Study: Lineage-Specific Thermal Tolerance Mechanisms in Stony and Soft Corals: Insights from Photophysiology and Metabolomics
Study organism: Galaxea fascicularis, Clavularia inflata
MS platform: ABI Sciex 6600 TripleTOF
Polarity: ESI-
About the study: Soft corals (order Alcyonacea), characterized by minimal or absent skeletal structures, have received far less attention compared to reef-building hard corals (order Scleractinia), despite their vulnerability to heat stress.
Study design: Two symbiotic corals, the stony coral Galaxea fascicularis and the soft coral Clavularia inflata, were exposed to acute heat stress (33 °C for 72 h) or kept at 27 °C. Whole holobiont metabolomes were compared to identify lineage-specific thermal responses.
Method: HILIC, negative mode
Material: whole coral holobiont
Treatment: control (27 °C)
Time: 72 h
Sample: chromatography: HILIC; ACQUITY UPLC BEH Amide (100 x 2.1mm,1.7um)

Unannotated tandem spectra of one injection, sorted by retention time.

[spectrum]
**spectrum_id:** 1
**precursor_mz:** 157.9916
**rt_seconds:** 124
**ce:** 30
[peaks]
Mz 61.9878 Int 2; Mz 66.0377 Int 4
Mz 79.9584 Int 100; Mz 94.0295 Int 49
Mz 157.9943 Int 25

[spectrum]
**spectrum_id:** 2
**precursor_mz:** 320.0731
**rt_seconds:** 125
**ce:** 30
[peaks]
Mz 61.9883 Int 100

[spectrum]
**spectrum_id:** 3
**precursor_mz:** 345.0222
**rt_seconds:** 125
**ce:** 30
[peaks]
Mz 79.9575 Int 44; Mz 147.0425 Int 3
Mz 147.0537 Int 1; Mz 157.9917 Int 41
Mz 165.0551 Int 9; Mz 172.0063 Int 100
Mz 250.0389 Int 4; Mz 250.0575 Int 1
Mz 265.0629 Int 6

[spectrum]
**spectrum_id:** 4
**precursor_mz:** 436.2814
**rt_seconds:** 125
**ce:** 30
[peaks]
Mz 61.9902 Int 1; Mz 78.9598 Int 3
Mz 140.0111 Int 8; Mz 196.0360 Int 24
Mz 239.2345 Int 6; Mz 375.2325 Int 5
Mz 436.2872 Int 100

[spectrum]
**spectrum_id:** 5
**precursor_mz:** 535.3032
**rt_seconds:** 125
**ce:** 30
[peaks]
Mz 152.9954 Int 2; Mz 153.0076 Int 4
Mz 307.2661 Int 100; Mz 535.2959 Int 82

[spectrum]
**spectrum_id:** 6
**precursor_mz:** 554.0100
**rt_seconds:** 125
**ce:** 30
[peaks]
Mz 61.9885 Int 3; Mz 99.0441 Int 5
Mz 157.9913 Int 56; Mz 207.9868 Int 24
Mz 303.2299 Int 9; Mz 381.1985 Int 8
Mz 381.2625 Int 100

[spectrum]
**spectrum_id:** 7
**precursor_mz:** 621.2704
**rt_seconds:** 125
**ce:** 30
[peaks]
Mz 284.2556 Int 2; Mz 327.2330 Int 8
Mz 328.2346 Int 11; Mz 390.1757 Int 2
Mz 486.2116 Int 2; Mz 513.2445 Int 7
Mz 513.2579 Int 1; Mz 546.3433 Int 2
Mz 547.3513 Int 21; Mz 577.2405 Int 100
Mz 594.3536 Int 3

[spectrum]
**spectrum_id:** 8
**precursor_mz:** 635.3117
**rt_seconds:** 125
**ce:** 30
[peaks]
Mz 196.0396 Int 4; Mz 462.2990 Int 100
Mz 608.3833 Int 4

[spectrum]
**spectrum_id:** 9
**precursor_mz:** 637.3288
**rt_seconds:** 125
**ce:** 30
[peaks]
Mz 462.2993 Int 1; Mz 464.3146 Int 100
Mz 464.3598 Int 1; Mz 555.2886 Int 2

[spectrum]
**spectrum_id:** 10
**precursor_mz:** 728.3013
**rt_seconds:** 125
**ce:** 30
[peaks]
Mz 464.3098 Int 3; Mz 555.2838 Int 100

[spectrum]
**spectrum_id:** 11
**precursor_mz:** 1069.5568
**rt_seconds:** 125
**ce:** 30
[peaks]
Mz 1069.5625 Int 100

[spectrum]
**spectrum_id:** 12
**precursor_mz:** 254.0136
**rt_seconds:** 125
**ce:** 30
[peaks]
Mz 61.9885 Int 100

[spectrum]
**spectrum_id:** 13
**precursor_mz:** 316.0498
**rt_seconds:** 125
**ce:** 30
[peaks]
Mz 59.0128 Int 1; Mz 61.9893 Int 5
Mz 71.0141 Int 1; Mz 79.9576 Int 57
Mz 97.0309 Int 1; Mz 108.0489 Int 2
Mz 157.9931 Int 23; Mz 172.0084 Int 100
Mz 238.0008 Int 2; Mz 238.0135 Int 3
Mz 242.0146 Int 2; Mz 298.0462 Int 1

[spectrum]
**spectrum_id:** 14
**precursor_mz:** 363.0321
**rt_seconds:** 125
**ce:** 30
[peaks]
Mz 61.9897 Int 6; Mz 79.9582 Int 17
Mz 96.9618 Int 2; Mz 99.0428 Int 2
Mz 102.0214 Int 6; Mz 108.0453 Int 11
Mz 110.0617 Int 2; Mz 111.0429 Int 5
Mz 121.0658 Int 1; Mz 123.0829 Int 4
Mz 149.0541 Int 1; Mz 157.9912 Int 12
Mz 172.0093 Int 100; Mz 190.0171 Int 52
Mz 191.1060 Int 2

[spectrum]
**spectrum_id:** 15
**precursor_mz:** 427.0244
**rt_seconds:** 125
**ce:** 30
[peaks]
Mz 59.0176 Int 21; Mz 61.9891 Int 14
Mz 62.9886 Int 14; Mz 79.9575 Int 24
Mz 157.9970 Int 45; Mz 172.0058 Int 47
Mz 231.1021 Int 68; Mz 329.2516 Int 98
Mz 345.0247 Int 100; Mz 347.2503 Int 67

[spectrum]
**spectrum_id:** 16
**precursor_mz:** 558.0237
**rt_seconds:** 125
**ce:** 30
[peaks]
Mz 59.0160 Int 6; Mz 152.9929 Int 15
Mz 157.9924 Int 60; Mz 345.0201 Int 100
Mz 345.0461 Int 22; Mz 378.2381 Int 43

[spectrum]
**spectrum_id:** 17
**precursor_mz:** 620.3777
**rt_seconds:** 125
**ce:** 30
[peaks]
Mz 59.0154 Int 5; Mz 72.9916 Int 2
Mz 157.9974 Int 2; Mz 204.0338 Int 2
Mz 218.1042 Int 11; Mz 236.1157 Int 5
Mz 249.1887 Int 2; Mz 283.2433 Int 14
Mz 327.2362 Int 100; Mz 327.2696 Int 1
Mz 408.9957 Int 2; Mz 501.2973 Int 2
Mz 544.6140 Int 3; Mz 546.3390 Int 83
Mz 593.3432 Int 2; Mz 593.3876 Int 4

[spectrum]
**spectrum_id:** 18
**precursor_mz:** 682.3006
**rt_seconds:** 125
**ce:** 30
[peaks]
Mz 61.9864 Int 4; Mz 141.0497 Int 4
Mz 327.2404 Int 10; Mz 378.2399 Int 11
Mz 509.2890 Int 13; Mz 558.2657 Int 100
Mz 558.2928 Int 4; Mz 578.2405 Int 9
Mz 578.2616 Int 14; Mz 590.3850 Int 14
Mz 602.2966 Int 37; Mz 608.3858 Int 67
Mz 682.3069 Int 5

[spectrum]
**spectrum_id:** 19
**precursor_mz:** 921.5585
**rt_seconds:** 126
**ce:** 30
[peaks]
Mz 748.5258 Int 45; Mz 903.5462 Int 13
Mz 903.5748 Int 2; Mz 903.5927 Int 1
Mz 918.6084 Int 3; Mz 921.5587 Int 100

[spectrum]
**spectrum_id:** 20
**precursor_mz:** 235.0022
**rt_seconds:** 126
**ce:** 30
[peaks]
Mz 61.9886 Int 100; Mz 79.9588 Int 3
Mz 157.9916 Int 5

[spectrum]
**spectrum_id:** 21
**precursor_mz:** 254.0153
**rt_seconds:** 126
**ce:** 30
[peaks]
Mz 61.9892 Int 100; Mz 79.9572 Int 2
Mz 142.9975 Int 3; Mz 172.0103 Int 2

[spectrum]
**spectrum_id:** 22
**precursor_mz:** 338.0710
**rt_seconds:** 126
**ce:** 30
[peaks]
Mz 147.0474 Int 65; Mz 165.0554 Int 100
Mz 248.9506 Int 12; Mz 248.9778 Int 53

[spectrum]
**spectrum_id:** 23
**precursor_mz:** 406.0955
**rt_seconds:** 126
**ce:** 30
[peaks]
Mz 59.0160 Int 3; Mz 94.0649 Int 4
Mz 138.0558 Int 34; Mz 138.0685 Int 9
Mz 148.0570 Int 6; Mz 165.0524 Int 6
Mz 172.0078 Int 18; Mz 173.0078 Int 7
Mz 182.0452 Int 100

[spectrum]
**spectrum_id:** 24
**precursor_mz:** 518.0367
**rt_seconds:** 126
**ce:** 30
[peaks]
Mz 79.9556 Int 4; Mz 157.9923 Int 20
Mz 172.0079 Int 43; Mz 265.0669 Int 21
Mz 287.0763 Int 4; Mz 345.0206 Int 100
Mz 436.2704 Int 5

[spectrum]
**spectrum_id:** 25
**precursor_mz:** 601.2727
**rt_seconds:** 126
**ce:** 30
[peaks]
Mz 243.1702 Int 4; Mz 253.0949 Int 4
Mz 287.1548 Int 14; Mz 305.1641 Int 16
Mz 305.1797 Int 24; Mz 347.2529 Int 17
Mz 557.2336 Int 100; Mz 583.2642 Int 8
Mz 583.3564 Int 11; Mz 601.2715 Int 27

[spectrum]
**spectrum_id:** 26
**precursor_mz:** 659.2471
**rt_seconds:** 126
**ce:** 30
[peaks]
Mz 462.2928 Int 2; Mz 464.3145 Int 3
Mz 513.2410 Int 2; Mz 577.2405 Int 100
Mz 577.2830 Int 4; Mz 578.2481 Int 3
Mz 579.2452 Int 29; Mz 621.2754 Int 3
Mz 659.2382 Int 1

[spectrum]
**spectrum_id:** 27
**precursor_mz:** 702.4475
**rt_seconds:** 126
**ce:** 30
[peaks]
Mz 59.0140 Int 9; Mz 265.1465 Int 9
Mz 409.3103 Int 100; Mz 529.2452 Int 4
Mz 583.3564 Int 21; Mz 628.3064 Int 40
Mz 628.3857 Int 13; Mz 628.4063 Int 71
Mz 628.4373 Int 24; Mz 659.3156 Int 23
Mz 659.5030 Int 5

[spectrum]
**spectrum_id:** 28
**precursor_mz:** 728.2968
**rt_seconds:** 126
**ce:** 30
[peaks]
Mz 555.2840 Int 100; Mz 555.3302 Int 2

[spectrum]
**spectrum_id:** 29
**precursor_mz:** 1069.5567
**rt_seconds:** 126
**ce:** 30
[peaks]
Mz 1069.5605 Int 100

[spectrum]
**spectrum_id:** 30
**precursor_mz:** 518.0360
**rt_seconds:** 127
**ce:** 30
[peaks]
Mz 61.9910 Int 3; Mz 157.9930 Int 23
Mz 171.8870 Int 2; Mz 172.0061 Int 24
Mz 265.0632 Int 10; Mz 290.2175 Int 7
Mz 345.0224 Int 100; Mz 421.2527 Int 5

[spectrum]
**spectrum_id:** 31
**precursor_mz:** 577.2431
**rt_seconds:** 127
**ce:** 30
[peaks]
Mz 161.0441 Int 1; Mz 253.0939 Int 30
Mz 269.1662 Int 3; Mz 287.1727 Int 5
Mz 299.0402 Int 13; Mz 339.0820 Int 77
Mz 390.1740 Int 8; Mz 462.2863 Int 3
Mz 486.2289 Int 7; Mz 492.3190 Int 2
Mz 503.3842 Int 7; Mz 513.2441 Int 26
Mz 577.2474 Int 100

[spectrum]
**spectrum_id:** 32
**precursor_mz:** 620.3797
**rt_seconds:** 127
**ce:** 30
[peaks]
Mz 59.0137 Int 2; Mz 73.0331 Int 1
Mz 201.1526 Int 2; Mz 218.1000 Int 8
Mz 236.1162 Int 5; Mz 283.2441 Int 16
Mz 327.2329 Int 100; Mz 327.2620 Int 1
Mz 501.2675 Int 2; Mz 501.2935 Int 5
Mz 546.3398 Int 80; Mz 546.3695 Int 11

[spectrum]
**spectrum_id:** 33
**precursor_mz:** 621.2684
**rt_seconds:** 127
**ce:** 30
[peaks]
Mz 218.1012 Int 1; Mz 284.2415 Int 2
Mz 299.0574 Int 1; Mz 327.2343 Int 6
Mz 328.2375 Int 8; Mz 486.2119 Int 1
Mz 513.2469 Int 8; Mz 546.3446 Int 1
Mz 546.3591 Int 2; Mz 547.3479 Int 12
Mz 562.2190 Int 2; Mz 577.2454 Int 100
Mz 577.2958 Int 3

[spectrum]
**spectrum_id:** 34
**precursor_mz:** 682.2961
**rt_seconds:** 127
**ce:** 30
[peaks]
Mz 141.0567 Int 9; Mz 377.2431 Int 5
Mz 395.2511 Int 10; Mz 509.3081 Int 3
Mz 558.2626 Int 100; Mz 558.2784 Int 44
Mz 578.2263 Int 6; Mz 578.2401 Int 30
Mz 602.2936 Int 19; Mz 608.3873 Int 32

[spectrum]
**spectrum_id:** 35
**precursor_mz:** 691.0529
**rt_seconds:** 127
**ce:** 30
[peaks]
Mz 172.0048 Int 8; Mz 345.0188 Int 100
Mz 345.0350 Int 40

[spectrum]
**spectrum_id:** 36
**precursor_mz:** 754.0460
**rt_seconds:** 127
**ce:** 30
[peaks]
Mz 61.9903 Int 26; Mz 235.0033 Int 100
Mz 303.2411 Int 8; Mz 345.0172 Int 39
Mz 581.2402 Int 45; Mz 610.2075 Int 23

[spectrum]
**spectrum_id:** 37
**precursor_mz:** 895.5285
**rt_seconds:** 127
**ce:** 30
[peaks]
Mz 303.2269 Int 7; Mz 722.5129 Int 100
Mz 821.5850 Int 6

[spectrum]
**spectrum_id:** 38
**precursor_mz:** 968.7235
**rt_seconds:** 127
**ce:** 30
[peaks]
Mz 157.9868 Int 6; Mz 234.9957 Int 13
Mz 365.3243 Int 13; Mz 409.3109 Int 43
Mz 722.5085 Int 31; Mz 849.6245 Int 24
Mz 894.6820 Int 94; Mz 894.7200 Int 30
Mz 894.7877 Int 39; Mz 908.5012 Int 10
Mz 908.5329 Int 15; Mz 968.7208 Int 100

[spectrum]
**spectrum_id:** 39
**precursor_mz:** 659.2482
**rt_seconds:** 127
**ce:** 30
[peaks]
Mz 513.2429 Int 2; Mz 577.2465 Int 100
Mz 578.2368 Int 1; Mz 579.2440 Int 20
Mz 579.2704 Int 4; Mz 621.2777 Int 2
Mz 623.2800 Int 1; Mz 659.2532 Int 2

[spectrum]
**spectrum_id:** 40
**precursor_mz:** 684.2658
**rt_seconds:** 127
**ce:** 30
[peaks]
Mz 61.9884 Int 5; Mz 558.2677 Int 5
Mz 560.2765 Int 1; Mz 577.2452 Int 100
Mz 621.2664 Int 3; Mz 684.2645 Int 2

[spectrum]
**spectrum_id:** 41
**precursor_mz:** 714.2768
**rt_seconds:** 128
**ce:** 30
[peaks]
Mz 60.9922 Int 10; Mz 61.9886 Int 8
Mz 159.0018 Int 9; Mz 179.0556 Int 14
Mz 188.0028 Int 100; Mz 190.0197 Int 83
Mz 253.0901 Int 29; Mz 281.2430 Int 12
Mz 305.1820 Int 16; Mz 346.0224 Int 24
Mz 509.4459 Int 8; Mz 511.4131 Int 13
Mz 524.1419 Int 25; Mz 541.2756 Int 9
Mz 577.2650 Int 18; Mz 609.1680 Int 9
Mz 654.2416 Int 51; Mz 714.2853 Int 84

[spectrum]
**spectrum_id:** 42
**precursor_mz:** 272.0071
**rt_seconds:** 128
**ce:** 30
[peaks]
Mz 40.0219 Int 6; Mz 61.9875 Int 22
Mz 79.9576 Int 8; Mz 97.0276 Int 100
Mz 115.0392 Int 49; Mz 172.0079 Int 48
Mz 175.0096 Int 67

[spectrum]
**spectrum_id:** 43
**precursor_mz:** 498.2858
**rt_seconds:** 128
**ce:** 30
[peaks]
Mz 200.0587 Int 4; Mz 465.2640 Int 2
Mz 465.3216 Int 14; Mz 498.2839 Int 100

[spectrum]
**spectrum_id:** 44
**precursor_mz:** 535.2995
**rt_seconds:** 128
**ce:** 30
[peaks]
Mz 152.9958 Int 4; Mz 153.0023 Int 3
Mz 227.0352 Int 6; Mz 245.0505 Int 3
Mz 281.2456 Int 2; Mz 307.2624 Int 98
Mz 498.2924 Int 2; Mz 533.6163 Int 4
Mz 535.3027 Int 100

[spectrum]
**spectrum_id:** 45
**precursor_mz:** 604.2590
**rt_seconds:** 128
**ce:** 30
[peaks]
Mz 61.9905 Int 100; Mz 251.0721 Int 25
Mz 283.2590 Int 26; Mz 289.1883 Int 7

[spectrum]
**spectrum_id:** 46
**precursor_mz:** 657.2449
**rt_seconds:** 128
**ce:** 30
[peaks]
Mz 465.3113 Int 1; Mz 513.2395 Int 2
Mz 577.2485 Int 100; Mz 621.2721 Int 1
Mz 657.2468 Int 2

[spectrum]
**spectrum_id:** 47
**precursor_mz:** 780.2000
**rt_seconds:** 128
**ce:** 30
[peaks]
Mz 157.9861 Int 6; Mz 303.2236 Int 30
Mz 331.2591 Int 45; Mz 531.1636 Int 28
Mz 607.1901 Int 100; Mz 730.5682 Int 7
Mz 763.5162 Int 27; Mz 763.5539 Int 34

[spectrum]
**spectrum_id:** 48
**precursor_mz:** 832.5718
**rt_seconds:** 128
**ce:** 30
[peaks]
Mz 283.1890 Int 1; Mz 345.0289 Int 1
Mz 484.2912 Int 1; Mz 603.4171 Int 1
Mz 659.4893 Int 1; Mz 722.5077 Int 1
Mz 730.5739 Int 1; Mz 744.4799 Int 6
Mz 750.5228 Int 1; Mz 750.5824 Int 1
Mz 758.5941 Int 6; Mz 770.6323 Int 1
Mz 780.5706 Int 1; Mz 780.5985 Int 3
Mz 782.5984 Int 5; Mz 800.5334 Int 9
Mz 800.5732 Int 2; Mz 832.5734 Int 100

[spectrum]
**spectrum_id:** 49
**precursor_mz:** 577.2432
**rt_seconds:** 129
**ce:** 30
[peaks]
Mz 59.0123 Int 2; Mz 253.0881 Int 10
Mz 299.0428 Int 8; Mz 299.0628 Int 7
Mz 339.0822 Int 14; Mz 424.1714 Int 3
Mz 436.2745 Int 4; Mz 436.2927 Int 5
Mz 462.3129 Int 14; Mz 486.2269 Int 14
Mz 513.2407 Int 35; Mz 550.2965 Int 2
Mz 577.2506 Int 100

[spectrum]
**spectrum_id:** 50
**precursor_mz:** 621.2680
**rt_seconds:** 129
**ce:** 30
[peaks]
Mz 284.2529 Int 2; Mz 327.2297 Int 3
Mz 328.2365 Int 5; Mz 390.1881 Int 1
Mz 486.2256 Int 2; Mz 513.2307 Int 2
Mz 513.2487 Int 6; Mz 547.3534 Int 7
Mz 562.2369 Int 3; Mz 575.4120 Int 2
Mz 577.2457 Int 100; Mz 594.3664 Int 1

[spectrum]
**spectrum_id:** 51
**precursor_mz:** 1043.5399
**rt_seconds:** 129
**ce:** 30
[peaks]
Mz 681.3527 Int 1; Mz 707.3660 Int 1
Mz 983.5685 Int 2; Mz 1043.5465 Int 100

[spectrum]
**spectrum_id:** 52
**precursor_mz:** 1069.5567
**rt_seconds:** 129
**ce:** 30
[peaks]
Mz 1069.5648 Int 100

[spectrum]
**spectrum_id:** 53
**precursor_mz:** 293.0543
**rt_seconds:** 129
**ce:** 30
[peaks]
Mz 87.0229 Int 28; Mz 166.0546 Int 48
Mz 220.1380 Int 22; Mz 220.1526 Int 78
Mz 221.1558 Int 100; Mz 236.1146 Int 46

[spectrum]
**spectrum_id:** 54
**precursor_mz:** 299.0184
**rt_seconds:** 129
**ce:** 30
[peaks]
Mz 61.9891 Int 100; Mz 119.0485 Int 31
Mz 173.0157 Int 37; Mz 195.0399 Int 32
Mz 223.0238 Int 42; Mz 237.0546 Int 26

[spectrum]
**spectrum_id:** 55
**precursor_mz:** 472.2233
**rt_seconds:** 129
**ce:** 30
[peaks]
Mz 61.9910 Int 82; Mz 165.0489 Int 9
Mz 207.1042 Int 30; Mz 254.0111 Int 44
Mz 255.2308 Int 100; Mz 353.1129 Int 39
Mz 422.9696 Int 57; Mz 472.2226 Int 60

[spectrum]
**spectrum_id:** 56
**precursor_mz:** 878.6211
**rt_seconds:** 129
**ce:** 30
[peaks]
Mz 327.2343 Int 5; Mz 776.5262 Int 1
Mz 803.6195 Int 1; Mz 804.5058 Int 1
Mz 804.5972 Int 100; Mz 804.6465 Int 4
Mz 816.6064 Int 3; Mz 818.5698 Int 9
Mz 818.6187 Int 2; Mz 819.5484 Int 2
Mz 842.4972 Int 1; Mz 848.6243 Int 2

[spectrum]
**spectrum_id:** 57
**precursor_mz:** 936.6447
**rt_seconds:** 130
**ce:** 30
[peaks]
Mz 141.0151 Int 2; Mz 301.2169 Int 2
Mz 327.2284 Int 4; Mz 552.3062 Int 2
Mz 750.5307 Int 3; Mz 763.5183 Int 7
Mz 763.5522 Int 2; Mz 774.5162 Int 7
Mz 778.5790 Int 4; Mz 814.6042 Int 3
Mz 862.5421 Int 100; Mz 862.6049 Int 5
Mz 862.6777 Int 2; Mz 876.6005 Int 2
Mz 876.6406 Int 5; Mz 877.4978 Int 2
Mz 877.5110 Int 2; Mz 936.6541 Int 9

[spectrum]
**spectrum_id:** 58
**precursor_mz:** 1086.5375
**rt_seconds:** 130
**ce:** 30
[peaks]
Mz 464.2960 Int 100; Mz 464.3221 Int 62
Mz 750.5345 Int 59; Mz 752.5496 Int 39
Mz 862.5101 Int 63

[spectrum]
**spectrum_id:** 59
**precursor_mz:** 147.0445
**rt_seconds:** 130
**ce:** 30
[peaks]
Mz 61.9885 Int 100

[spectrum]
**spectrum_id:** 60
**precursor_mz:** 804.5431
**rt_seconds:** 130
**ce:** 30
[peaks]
Mz 281.2360 Int 2; Mz 331.2616 Int 2
Mz 335.2240 Int 4; Mz 385.2521 Int 3
Mz 436.2831 Int 6; Mz 716.4525 Int 5
Mz 722.4803 Int 4; Mz 722.5143 Int 19
Mz 730.5747 Int 87; Mz 752.5496 Int 26
Mz 752.5850 Int 4; Mz 754.5716 Int 5
Mz 754.5953 Int 9; Mz 761.5110 Int 18
Mz 772.5170 Int 14; Mz 786.5520 Int 3
Mz 786.5783 Int 3; Mz 804.5524 Int 100

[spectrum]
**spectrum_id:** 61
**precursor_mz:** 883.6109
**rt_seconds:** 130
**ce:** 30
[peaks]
Mz 87.0090 Int 2; Mz 332.2649 Int 2
Mz 730.5922 Int 3; Mz 804.5587 Int 2
Mz 808.6031 Int 2; Mz 808.6298 Int 5
Mz 809.6338 Int 100; Mz 823.6170 Int 3
Mz 883.6226 Int 10

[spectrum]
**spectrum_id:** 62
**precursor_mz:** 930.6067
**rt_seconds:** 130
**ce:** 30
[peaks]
Mz 283.2410 Int 3; Mz 327.2318 Int 18
Mz 528.3378 Int 1; Mz 546.3320 Int 1
Mz 546.3660 Int 2; Mz 750.5474 Int 16
Mz 809.6337 Int 1; Mz 811.4917 Int 1
Mz 811.5204 Int 5; Mz 856.5746 Int 100
Mz 930.6065 Int 18

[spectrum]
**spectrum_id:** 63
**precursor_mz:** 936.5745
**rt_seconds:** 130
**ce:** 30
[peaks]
Mz 327.2318 Int 5; Mz 633.4703 Int 2
Mz 682.3566 Int 4; Mz 722.5203 Int 2
Mz 763.5435 Int 3; Mz 774.5324 Int 6
Mz 774.5573 Int 2; Mz 780.5937 Int 4
Mz 846.6175 Int 5; Mz 856.5861 Int 5
Mz 862.4966 Int 5; Mz 862.5408 Int 100
Mz 862.6138 Int 8; Mz 862.6602 Int 2
Mz 865.4387 Int 2; Mz 876.5856 Int 2
Mz 876.6420 Int 8; Mz 936.5693 Int 22

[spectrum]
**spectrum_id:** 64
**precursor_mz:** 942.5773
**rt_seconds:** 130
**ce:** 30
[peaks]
Mz 147.0258 Int 4; Mz 327.2354 Int 11
Mz 464.3136 Int 3; Mz 748.4937 Int 7
Mz 749.5172 Int 3; Mz 750.5310 Int 52
Mz 750.5610 Int 100; Mz 751.5374 Int 13
Mz 751.5663 Int 10; Mz 862.5604 Int 5
Mz 862.6461 Int 3

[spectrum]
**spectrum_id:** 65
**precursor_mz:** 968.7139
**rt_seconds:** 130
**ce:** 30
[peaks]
Mz 61.9913 Int 2; Mz 409.3130 Int 25
Mz 750.5203 Int 5; Mz 776.5400 Int 3
Mz 849.6212 Int 2; Mz 849.6498 Int 2
Mz 894.6356 Int 10; Mz 894.6850 Int 100
Mz 894.7269 Int 17; Mz 908.5668 Int 10
Mz 909.6458 Int 8; Mz 968.7271 Int 37

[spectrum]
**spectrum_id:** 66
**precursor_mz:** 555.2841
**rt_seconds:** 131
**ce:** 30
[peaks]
Mz 225.0081 Int 1; Mz 555.2863 Int 100

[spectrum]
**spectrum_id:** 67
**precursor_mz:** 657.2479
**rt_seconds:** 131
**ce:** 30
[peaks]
Mz 555.2889 Int 8; Mz 577.2451 Int 100
Mz 621.2769 Int 2; Mz 657.2430 Int 2

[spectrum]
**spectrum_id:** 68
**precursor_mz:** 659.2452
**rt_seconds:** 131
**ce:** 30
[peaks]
Mz 513.2561 Int 1; Mz 577.2444 Int 100
Mz 578.2408 Int 1; Mz 578.2642 Int 2
Mz 579.2449 Int 26; Mz 621.2707 Int 3
Mz 657.4968 Int 5; Mz 659.2441 Int 2

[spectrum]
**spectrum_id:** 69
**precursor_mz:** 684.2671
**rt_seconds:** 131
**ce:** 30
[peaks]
Mz 61.9874 Int 4; Mz 513.2427 Int 2
Mz 558.2601 Int 3; Mz 577.2443 Int 100
Mz 621.2769 Int 4; Mz 684.2611 Int 1

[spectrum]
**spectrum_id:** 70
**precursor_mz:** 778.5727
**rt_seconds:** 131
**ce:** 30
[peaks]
Mz 301.2130 Int 1; Mz 303.2316 Int 1
Mz 331.2638 Int 9; Mz 464.3210 Int 2
Mz 704.5654 Int 1; Mz 760.5145 Int 1
Mz 776.5535 Int 1; Mz 778.5810 Int 100

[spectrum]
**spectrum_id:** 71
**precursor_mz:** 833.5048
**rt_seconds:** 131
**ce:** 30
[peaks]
Mz 61.9896 Int 3; Mz 303.2302 Int 3
Mz 363.2621 Int 3; Mz 485.2904 Int 8
Mz 713.5616 Int 7; Mz 745.4985 Int 10
Mz 748.5203 Int 22; Mz 751.5281 Int 22
Mz 751.5454 Int 5; Mz 751.5858 Int 2
Mz 759.6177 Int 10; Mz 763.5444 Int 34
Mz 781.5964 Int 71; Mz 783.6058 Int 10
Mz 801.5179 Int 7; Mz 801.5625 Int 25
Mz 833.5115 Int 100

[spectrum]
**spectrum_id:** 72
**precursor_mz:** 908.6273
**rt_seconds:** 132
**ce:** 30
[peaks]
Mz 141.0172 Int 27; Mz 143.0322 Int 11
Mz 275.1984 Int 11; Mz 303.2339 Int 20
Mz 327.2203 Int 21; Mz 409.3096 Int 9
Mz 722.5337 Int 19; Mz 750.5571 Int 13
Mz 752.5463 Int 89; Mz 788.5938 Int 6
Mz 820.5634 Int 20; Mz 820.5976 Int 33
Mz 834.5014 Int 20; Mz 834.5613 Int 27
Mz 834.6149 Int 100; Mz 834.6452 Int 43
Mz 858.5764 Int 47; Mz 858.6263 Int 14

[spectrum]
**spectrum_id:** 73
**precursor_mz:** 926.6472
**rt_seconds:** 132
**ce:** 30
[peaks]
Mz 141.0537 Int 30; Mz 159.0099 Int 12
Mz 707.5205 Int 8; Mz 746.5065 Int 17
Mz 748.5208 Int 35; Mz 751.5377 Int 70
Mz 752.5490 Int 100; Mz 752.5757 Int 48
Mz 805.5822 Int 45; Mz 852.6343 Int 65
Mz 852.6620 Int 74; Mz 926.6420 Int 39

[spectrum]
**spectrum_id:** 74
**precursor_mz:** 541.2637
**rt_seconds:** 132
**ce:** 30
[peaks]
Mz 59.0187 Int 2; Mz 75.0127 Int 2
Mz 97.0629 Int 1; Mz 161.0441 Int 2
Mz 161.1322 Int 4; Mz 179.0648 Int 2
Mz 205.1568 Int 2; Mz 235.0789 Int 2
Mz 253.0943 Int 23; Mz 287.1644 Int 10
Mz 305.1775 Int 100
